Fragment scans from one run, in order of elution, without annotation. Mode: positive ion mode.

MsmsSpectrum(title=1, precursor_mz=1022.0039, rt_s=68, data={943.990: 1.00, 944.993: 0.19, 945.993: 0.12, 523.296: 0.10, 101.006: 0.09, 528.480: 0.09, 558.502: 0.09, 863.603: 0.07, 392.818: 0.06, 858.662: 0.06, 946.057: 0.06, 943.806: 0.06, 961.646: 0.06, 737.616: 0.06, 559.491: 0.05, 944.112: 0.05})

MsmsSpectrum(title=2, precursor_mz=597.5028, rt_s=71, data={528.493: 1.00, 519.487: 0.37, 558.494: 0.24, 558.994: 0.23, 136.974: 0.21, 529.003: 0.20, 519.990: 0.19, 529.492: 0.14, 559.493: 0.14, 528.622: 0.14, 545.944: 0.13, 95.012: 0.12, 442.490: 0.12, 424.465: 0.11, 570.039: 0.11, 531.000: 0.11, 498.496: 0.10, 540.016: 0.10})

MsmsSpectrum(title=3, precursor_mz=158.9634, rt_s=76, data={116.005: 1.00, 106.998: 0.68, 97.994: 0.36, 146.006: 0.31, 107.997: 0.25, 116.976: 0.23, 137.003: 0.21, 125.010: 0.17, 117.004: 0.16, 113.963: 0.14, 133.979: 0.13, 118.001: 0.11, 115.010: 0.10, 128.965: 0.10, 97.969: 0.09, 137.996: 0.09, 108.945: 0.09, 99.991: 0.08})

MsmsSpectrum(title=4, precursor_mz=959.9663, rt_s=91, data={959.961: 1.00, 957.993: 0.14, 453.988: 0.08, 464.909: 0.08, 480.932: 0.07, 442.472: 0.06, 847.351: 0.06, 789.325: 0.06, 831.195: 0.05, 433.807: 0.05, 835.676: 0.05, 737.054: 0.05, 901.986: 0.04})

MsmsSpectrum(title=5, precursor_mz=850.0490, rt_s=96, data={808.002: 1.00, 850.046: 0.24, 675.985: 0.23, 809.001: 0.21, 173.993: 0.10, 689.993: 0.09, 740.153: 0.09, 655.986: 0.09, 754.758: 0.09, 677.982: 0.08, 617.984: 0.08, 602.688: 0.08, 305.006: 0.07, 583.994: 0.06, 563.962: 0.05})

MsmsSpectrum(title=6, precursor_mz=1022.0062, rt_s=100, data={943.988: 1.00, 944.991: 0.15, 558.992: 0.14, 945.049: 0.09, 575.464: 0.08, 519.475: 0.08, 539.976: 0.07, 528.664: 0.07, 442.468: 0.07, 520.631: 0.07, 558.493: 0.07, 526.501: 0.06, 946.003: 0.06, 724.764: 0.06, 1005.931: 0.06, 870.777: 0.06, 763.466: 0.05, 530.537: 0.05})

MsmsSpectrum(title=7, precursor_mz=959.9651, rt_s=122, data={959.964: 1.00, 957.983: 0.12, 940.976: 0.06, 221.071: 0.04, 898.707: 0.04, 943.103: 0.04, 889.673: 0.04, 669.744: 0.04, 435.363: 0.04, 470.440: 0.03, 825.512: 0.03, 424.395: 0.03, 727.177: 0.03, 842.202: 0.03, 420.121: 0.03, 610.718: 0.03, 474.867: 0.03, 635.834: 0.03})

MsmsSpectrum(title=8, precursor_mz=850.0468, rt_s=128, data={807.997: 1.00, 850.042: 0.64, 583.970: 0.20, 810.016: 0.12, 692.903: 0.11, 656.011: 0.11, 492.948: 0.11, 733.389: 0.11, 693.983: 0.10, 766.653: 0.10, 661.800: 0.09, 721.740: 0.09, 823.494: 0.09, 740.814: 0.09, 472.926: 0.09, 573.761: 0.09, 731.644: 0.09, 768.169: 0.09})

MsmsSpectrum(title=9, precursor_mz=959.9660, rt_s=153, data={959.962: 1.00, 957.986: 0.07, 841.734: 0.04, 442.485: 0.04, 684.885: 0.04, 808.814: 0.04, 749.643: 0.04, 486.022: 0.03, 871.647: 0.03, 262.233: 0.03, 356.414: 0.03, 445.778: 0.03, 900.343: 0.03, 920.841: 0.03, 481.447: 0.03, 472.355: 0.03, 857.164: 0.03, 865.359: 0.03})

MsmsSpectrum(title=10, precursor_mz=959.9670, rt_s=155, data={959.964: 1.00, 957.991: 0.26, 357.994: 0.12, 366.357: 0.08, 519.701: 0.08, 800.694: 0.08, 773.303: 0.07, 433.480: 0.07, 926.345: 0.06, 817.673: 0.06, 781.827: 0.06, 941.948: 0.06, 948.557: 0.06, 390.282: 0.06, 769.936: 0.06, 736.017: 0.06, 615.819: 0.06, 838.671: 0.06})

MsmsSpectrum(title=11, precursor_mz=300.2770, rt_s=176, data={300.277: 1.00, 220.103: 0.05, 140.144: 0.05, 263.734: 0.04, 102.997: 0.03, 257.247: 0.02, 219.102: 0.02, 253.191: 0.02, 171.123: 0.02, 180.985: 0.02, 240.989: 0.02, 122.065: 0.02, 267.002: 0.02, 141.150: 0.02, 258.255: 0.02, 138.816: 0.02, 210.226: 0.02, 145.104: 0.02})

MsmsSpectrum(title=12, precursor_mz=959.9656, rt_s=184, data={959.964: 1.00, 957.993: 0.07, 837.725: 0.05, 465.901: 0.05, 757.280: 0.05, 129.051: 0.05, 420.876: 0.05, 434.051: 0.05, 844.242: 0.05, 785.979: 0.05, 883.107: 0.05, 790.980: 0.05, 794.410: 0.05, 606.005: 0.04, 466.309: 0.04, 748.673: 0.04, 816.808: 0.04, 643.399: 0.04})

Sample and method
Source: Cyanobacteria
Instrument: maXis
Preparation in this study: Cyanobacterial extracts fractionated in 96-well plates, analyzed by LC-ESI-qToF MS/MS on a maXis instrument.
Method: LC-ESI-qToF MS/MS, maXis
Data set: Cyanobacteria
MassIVE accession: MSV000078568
